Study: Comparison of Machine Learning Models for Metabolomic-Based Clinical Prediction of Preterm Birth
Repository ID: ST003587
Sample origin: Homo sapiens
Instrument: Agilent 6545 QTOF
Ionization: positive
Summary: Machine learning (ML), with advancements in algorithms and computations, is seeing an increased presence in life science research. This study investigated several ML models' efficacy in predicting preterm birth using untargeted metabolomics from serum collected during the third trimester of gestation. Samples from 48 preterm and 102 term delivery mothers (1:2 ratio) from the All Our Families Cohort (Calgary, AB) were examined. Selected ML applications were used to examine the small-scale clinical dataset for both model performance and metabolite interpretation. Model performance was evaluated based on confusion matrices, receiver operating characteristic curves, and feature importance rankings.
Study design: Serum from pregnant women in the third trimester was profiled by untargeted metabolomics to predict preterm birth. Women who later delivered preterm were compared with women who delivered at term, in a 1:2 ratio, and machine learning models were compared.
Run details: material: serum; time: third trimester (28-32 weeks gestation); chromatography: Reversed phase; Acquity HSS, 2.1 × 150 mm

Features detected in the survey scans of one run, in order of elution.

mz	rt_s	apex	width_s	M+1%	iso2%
297.171	352	1.0e3	3	45	-
219.097	352	9.8e2	5	-	-
291.051	352	8.5e2	4	-	-
223.049	352	7.4e2	4	-	-
403.228	352	6.5e2	4	-	-
190.000	352	5.7e2	4	-	-
291.119	352	4.7e2	9	-	-
205.082	352	3.0e3	3	-	-
237.109	352	1.3e3	7	-	-
295.114	352	1.0e3	3	-	-
290.043	352	8.5e2	6	-	-
507.276	352	6.4e2	9	-	-
237.146	352	4.5e2	24	-	-
203.066	353	1.4e3	3	-	-
194.088	353	5.9e2	4	-	-
351.134	353	8.1e2	4	-	-
375.234	353	2.1e3	8	-	-
581.349	354	2.0e3	7	-	-
265.103	354	8.4e2	4	-	-
241.104	354	6.4e2	6	-	-
239.125	354	3.1e3	6	-	-
329.192	354	7.0e2	5	-	-
259.151	355	8.3e2	3	-	-
221.114	355	2.6e3	4	13	-
305.135	355	5.6e2	4	-	-
582.352	355	5.0e2	9	-	-
355.125	357	4.7e2	3	-	-
343.171	357	6.1e2	6	-	-
551.301	357	5.7e2	9	-	-
229.140	357	2.7e3	3	11	-
273.166	357	2.0e3	3	-	-
285.166	358	2.9e3	4	14	-
149.059	358	1.1e3	3	-	-
279.156	358	5.4e2	13	-	-
464.189	358	8.2e2	3	-	-
420.263	358	7.3e2	8	-	-
152.016	358	5.3e2	3	-	-
325.157	358	5.0e2	5	-	-
625.375	359	1.2e3	7	-	-
289.141	359	6.9e2	3	-	-
287.182	359	4.7e2	5	-	-
157.122	359	5.8e2	4	-	-
139.112	360	9.0e2	4	-	-
326.193	360	8.4e2	3	-	-
195.098	360	2.1e3	4	19	-
144.138	360	1.3e3	4	-	-
209.078	360	7.9e2	4	-	-
337.124	361	1.5e3	4	-	-
333.143	361	9.8e2	4	-	-
243.156	361	2.1e3	6	14	-
262.140	361	6.1e2	4	-	-
217.081	361	5.7e2	9	-	-
125.541	361	5.0e2	3	-	-
283.114	362	1.2e3	4	-	-
318.130	362	6.9e2	3	-	-
595.328	362	5.0e2	6	-	-
669.401	362	6.1e2	7	-	-
295.151	362	1.1e3	5	-	-
265.187	362	5.0e2	3	-	-
346.196	363	7.4e2	7	-	-
149.023	363	5.2e2	4	-	-
271.150	363	2.8e3	4	-	-
203.104	363	2.6e3	3	12	-
242.247	363	1.8e3	3	19	-
341.155	363	6.9e2	7	-	-
295.189	364	1.3e3	3	-	-
464.289	364	9.5e2	8	-	-
261.107	364	7.8e2	6	-	-
368.208	365	7.7e2	7	-	-
247.153	365	1.4e3	5	-	-
177.148	365	6.6e2	4	-	-
101.059	365	5.6e2	4	-	-
387.197	365	5.1e2	6	-	-
235.130	365	9.1e2	11	-	-
111.080	365	8.5e2	4	-	-
163.567	366	1.9e3	4	-	-
285.100	366	6.5e2	4	-	-
313.160	366	4.7e2	7	-	-
291.117	366	1.5e3	5	-	-
143.054	367	9.0e2	4	-	-
317.192	367	5.2e2	4	-	-
315.156	367	6.9e2	5	-	-
287.146	367	4.8e2	7	-	-
257.117	367	4.6e2	4	-	-
239.088	368	1.9e3	3	-	-
172.133	368	5.2e2	3	-	-
192.099	368	5.1e2	3	-	-
253.140	368	8.5e2	8	-	-
390.221	368	6.6e2	7	43	-
255.119	368	5.7e2	6	-	-
295.114	369	9.3e2	6	-	-
185.117	370	1.2e3	4	-	-
247.091	370	5.6e2	4	-	-
141.554	370	1.8e3	3	-	-
339.176	370	8.8e2	6	-	-
164.107	370	4.9e2	5	-	-
285.094	371	2.4e3	3	-	-
287.182	371	8.9e2	6	-	-
101.059	371	5.3e2	6	-	-
293.135	371	1.2e3	4	-	-
208.094	371	7.2e2	4	-	-
227.059	371	4.7e2	4	-	-
171.101	372	5.7e2	5	-	-
147.080	372	4.8e2	6	-	-
412.234	372	4.6e2	6	-	-
211.093	372	2.0e3	3	-	-
233.075	372	9.3e2	4	-	-
134.546	373	8.3e2	4	-	-
325.161	373	5.8e2	11	-	-
477.265	373	4.9e2	11	-	-
318.130	373	8.2e2	4	-	-
122.964	373	6.8e2	83	-	-
312.177	373	4.7e2	4	-	-
265.140	374	9.6e2	9	-	-
242.247	375	1.6e3	4	-	-
302.231	375	1.5e3	4	-	-
236.128	375	1.0e3	4	-	-
241.140	375	6.2e2	6	-	-
238.109	375	4.5e2	5	-	-
305.135	376	9.7e2	6	-	-
140.951	376	4.5e2	17	-	-
221.114	376	3.2e3	8	12	-
595.364	376	2.6e3	8	28	-
180.048	376	1.1e3	3	-	-
341.192	376	5.5e2	4	-	-
237.109	377	2.6e3	4	-	-
205.131	377	5.4e2	3	-	-
233.114	377	1.1e3	17	-	-
144.138	378	2.7e3	3	-	-
205.083	378	2.0e3	4	-	-
521.291	378	5.5e2	9	-	-
193.997	378	5.0e2	27	-	-
61.007	378	9.7e2	49	-	-
355.171	378	7.3e2	4	-	-
264.156	379	7.4e2	4	-	-
291.119	379	5.4e2	7	-	-
105.033	379	8.4e2	3	-	-
303.119	379	3.2e3	3	13	-
267.120	379	2.2e3	4	-	-
639.390	379	1.8e3	8	33	-
285.166	380	8.7e2	4	-	-
243.156	380	8.3e2	3	-	-
227.126	380	5.2e2	13	-	-
223.093	380	1.8e3	4	-	-
255.119	380	1.8e3	3	-	-
281.135	380	1.3e3	5	-	-
242.175	380	1.2e3	3	-	-
179.104	380	7.1e2	5	-	-
303.083	380	1.4e3	3	-	-
341.155	381	2.4e3	3	14	-
247.093	381	7.3e2	3	-	-
323.145	381	6.7e2	17	-	-
326.981	381	6.1e2	3	-	-
565.317	381	5.2e2	9	-	-
261.109	381	1.3e3	4	-	-
363.215	381	8.4e2	3	-	-
499.250	381	5.2e2	5	-	-
353.202	383	9.5e2	9	38	-
683.417	383	9.2e2	8	43	-
209.114	383	2.7e3	5	14	-
212.164	383	8.5e2	3	-	-
230.175	383	6.2e2	4	-	-
279.155	384	6.8e2	19	-	-
609.344	384	4.7e2	8	-	-
299.145	384	5.7e2	6	-	-
235.094	384	1.1e3	4	-	-
190.085	384	6.3e2	3	-	-
375.216	385	1.1e3	8	-	-
197.115	385	4.5e2	6	-	-
285.129	385	5.2e2	5	-	-
251.124	386	8.6e2	10	-	-
252.122	386	1.8e3	4	-	-
375.717	386	5.1e2	7	-	-
134.096	386	1.7e3	3	-	-
342.106	387	5.5e2	4	-	-
192.107	387	9.1e2	15	-	-
144.138	387	8.0e2	3	-	-
177.007	387	6.7e2	78	-	-
389.250	388	1.5e3	7	-	-
293.135	388	1.5e3	5	-	-
329.156	388	5.2e2	7	-	-
727.442	388	4.9e2	9	-	-
242.247	388	1.3e3	4	-	-
243.156	388	1.8e3	4	-	-
195.098	388	1.1e3	4	-	-
309.129	388	8.1e2	5	-	-
314.231	388	6.0e2	7	-	-
397.229	389	9.9e2	9	-	-
265.103	389	5.0e2	9	-	-
246.242	389	1.7e3	4	18	-
340.208	390	2.6e3	3	18	-
367.135	390	2.2e3	4	15	-
433.276	390	1.2e3	8	22	-
107.085	390	5.0e2	17	-	-
241.104	390	6.0e2	4	-	-
419.242	391	7.9e2	8	-	-
339.176	391	1.3e3	4	21	-
214.143	391	5.6e2	3	-	-
151.112	391	5.1e2	16	-	-
477.302	392	1.9e3	9	26	-
216.195	392	4.6e2	3	-	-
238.177	392	3.0e3	3	12	-
219.174	392	9.6e2	3	-	-
441.255	392	7.3e2	8	54	-
302.031	392	6.0e2	3	-	-
245.267	393	5.1e2	4	-	-
157.122	393	5.9e2	4	-	-
219.097	393	5.5e2	4	-	-
291.119	394	5.3e2	3	-	-
521.328	394	2.6e3	9	-	-
237.145	394	1.5e3	10	-	-
235.094	394	9.3e2	4	-	-
275.124	395	5.4e2	4	-	-
178.099	395	9.3e2	3	-	-
227.104	395	3.1e3	3	14	-
121.088	395	1.9e3	4	-	-
263.125	396	9.4e2	7	-	-
216.099	396	8.2e2	4	-	-
122.096	396	1.1e3	5	-	-
522.331	396	6.9e2	9	-	-
267.119	396	1.3e3	5	-	-
463.268	397	5.4e2	7	-	-
233.114	397	2.6e3	5	16	-
170.575	397	1.1e3	3	-	-
171.138	397	5.8e2	4	-	-
261.169	398	1.5e3	3	-	-
305.134	398	1.3e3	4	-	-
150.062	398	5.1e2	4	-	-
565.354	398	2.7e3	9	-	-
243.158	398	1.6e3	3	-	-
331.208	398	1.1e3	6	-	-
287.182	398	6.4e2	4	-	-
214.143	399	1.0e3	3	-	-
352.172	399	2.5e3	3	18	-
610.383	399	7.1e2	8	-	-
285.129	399	6.2e2	7	-	-
101.949	400	1.4e3	88	-	-
609.380	400	2.5e3	9	-	-
310.198	400	5.4e2	4	-	-
566.357	401	7.0e2	8	-	-
183.101	401	5.9e2	14	-	-
142.562	401	5.3e2	2	-	-
241.177	401	1.1e3	3	-	-
247.130	401	4.8e2	16	-	-
311.145	402	7.8e2	12	-	-
227.125	402	5.9e2	5	-	-
331.150	402	5.8e2	4	-	-
158.002	402	4.9e2	83	-	-
313.161	403	1.1e3	5	-	-
654.410	403	6.2e2	8	-	-
360.712	403	4.8e2	9	-	-
375.234	404	1.2e3	6	-	-
223.130	404	5.1e2	7	-	-
653.406	404	2.2e3	9	-	-
271.114	404	1.2e3	5	-	-
295.151	405	2.0e3	6	17	-
327.176	405	1.8e3	11	-	-
697.433	405	1.2e3	8	32	-
360.211	405	1.4e3	8	-	-
741.458	405	6.5e2	9	-	-
301.161	405	5.5e2	8	-	-
207.099	406	8.3e2	5	-	-
239.125	406	5.4e2	4	-	-
406.218	406	1.5e3	8	22	-
340.210	406	8.8e2	3	-	-
148.562	407	6.7e2	3	-	-
382.725	407	5.7e2	10	-	-
237.145	407	1.6e3	5	-	-
261.108	407	9.2e2	4	-	-
242.247	407	1.1e3	5	-	-
199.132	407	6.0e2	4	-	-
382.224	408	1.7e3	9	-	-
158.153	408	1.0e3	3	-	-
227.125	408	4.9e2	4	-	-
334.236	408	6.9e2	4	-	-
404.237	408	1.6e3	9	43	-
237.109	408	1.2e3	8	-	-
419.260	408	7.7e2	6	-	-
142.122	408	5.5e2	4	-	-
112.059	409	4.6e2	3	-	-
244.263	409	2.1e3	5	15	-
251.124	409	1.0e3	7	-	-
217.081	410	9.8e2	3	-	-
277.104	410	9.4e2	3	-	-
249.145	410	1.3e3	4	-	-
126.549	410	1.0e3	3	-	-
210.146	410	8.7e2	3	-	-
123.080	410	5.3e2	5	-	-
426.250	410	1.3e3	9	51	-
205.119	411	7.5e2	7	-	-
155.107	411	7.3e2	4	-	-
292.189	411	1.3e3	5	-	-
211.595	411	9.3e2	5	-	-
425.213	411	5.6e2	8	-	-
345.187	412	4.9e2	9	-	-
177.088	412	4.8e2	7	-	-
219.174	412	6.9e2	3	-	-
407.204	412	5.4e2	5	-	-
448.263	413	1.1e3	9	61	-
277.140	413	9.5e2	7	-	-
81.520	413	1.0e3	46	-	-
327.177	414	1.7e3	7	16	-
269.171	414	6.4e2	6	-	-
315.176	414	4.5e2	3	-	-
389.213	414	5.9e2	9	-	-
470.276	414	9.0e2	8	-	-
263.161	414	8.5e2	5	-	-
264.158	414	4.9e2	4	-	-
337.124	415	8.3e2	4	-	-
492.289	415	6.7e2	9	59	-
293.171	415	5.2e2	18	-	-
473.234	415	4.9e2	4	-	-
203.127	415	1.8e3	4	-	-
112.036	415	1.4e3	4	-	-
326.051	415	7.0e2	5	-	-
282.100	416	1.6e3	4	-	-
142.056	416	1.6e3	4	-	-
302.044	416	1.2e3	4	-	-
287.080	416	1.1e3	4	-	-
271.150	416	9.6e2	4	-	-
195.137	416	9.5e2	6	-	-
465.176	416	5.9e2	2	-	-
202.120	416	5.7e2	3	-	-
149.540	416	5.2e2	5	-	-
458.158	416	5.0e2	2	-	-
304.069	416	5.0e2	4	-	-
133.051	416	4.6e2	2	-	-
125.096	416	3.1e3	3	-	-
443.194	416	2.8e3	2	19	-
132.549	416	2.4e3	4	-	-
153.091	416	1.7e3	3	-	-
107.086	416	1.0e3	4	-	-
301.198	416	7.6e2	7	-	-
323.145	416	7.3e2	10	-	-
310.087	416	6.1e2	4	-	-
91.054	416	5.7e2	3	-	-
309.061	416	5.1e2	4	-	-
230.175	416	4.6e2	4	-	-
157.122	416	2.5e3	4	-	-
263.125	416	1.1e3	13	-	-
298.073	416	7.7e2	3	-	-
167.065	416	7.5e2	4	-	-
162.068	416	6.7e2	4	-	-
355.171	416	6.4e2	4	-	-
471.192	416	5.9e2	3	-	-
514.302	416	5.2e2	9	-	-
289.140	416	5.0e2	5	-	-
135.080	417	1.3e3	4	-	-
198.185	417	7.0e2	4	-	-
288.154	417	6.5e2	3	-	-
209.117	417	1.9e3	4	-	-
241.119	417	1.1e3	4	-	-
332.068	417	5.9e2	4	-	-
223.094	418	6.5e2	4	-	-
439.192	418	4.8e2	6	-	-
423.197	418	1.4e3	4	23	-
163.038	418	1.6e3	4	-	-
251.161	418	1.2e3	12	-	-
158.153	419	9.9e2	4	-	-
355.208	419	6.8e2	3	-	-
279.038	419	1.2e3	4	-	-
217.046	419	1.0e3	3	-	-
433.239	419	4.9e2	9	-	-
249.109	419	4.6e2	13	-	-
316.247	420	5.1e2	2	-	-
367.135	420	8.2e2	4	-	-
265.104	420	2.1e3	3	15	-
337.161	420	1.1e3	4	-	-
324.212	420	5.0e2	4	-	-
169.086	421	4.7e2	11	-	-
237.109	421	2.0e3	5	-	-
295.114	421	1.1e3	3	-	-
186.149	423	9.1e2	3	-	-
233.114	423	1.2e3	5	-	-
265.140	423	9.9e2	14	-	-
173.165	423	6.3e2	4	-	-
337.197	423	5.3e2	3	-	-
283.151	424	5.3e2	5	-	-
483.254	424	5.2e2	3	-	-
339.140	424	4.9e2	13	-	-
535.343	424	9.5e2	9	-	-
491.318	424	5.1e2	8	-	-
383.203	424	4.5e2	8	-	-
292.151	425	2.1e3	3	-	-
223.129	425	1.1e3	4	-	-
189.022	425	8.6e2	4	-	-
133.065	425	7.3e2	3	-	-
291.018	425	5.2e2	4	-	-
292.189	425	4.7e2	3	-	-
236.161	425	2.2e3	8	14	-
230.048	425	1.0e3	3	-	-
119.086	425	6.5e2	5	-	-
235.026	425	6.4e2	4	-	-
447.290	425	5.7e2	7	-	-
151.075	425	5.7e2	3	-	-
236.066	425	4.6e2	4	-	-
221.114	425	1.3e3	5	-	-
331.151	426	2.4e3	3	16	-
421.181	426	6.2e2	4	-	-
291.120	426	4.8e2	5	-	-
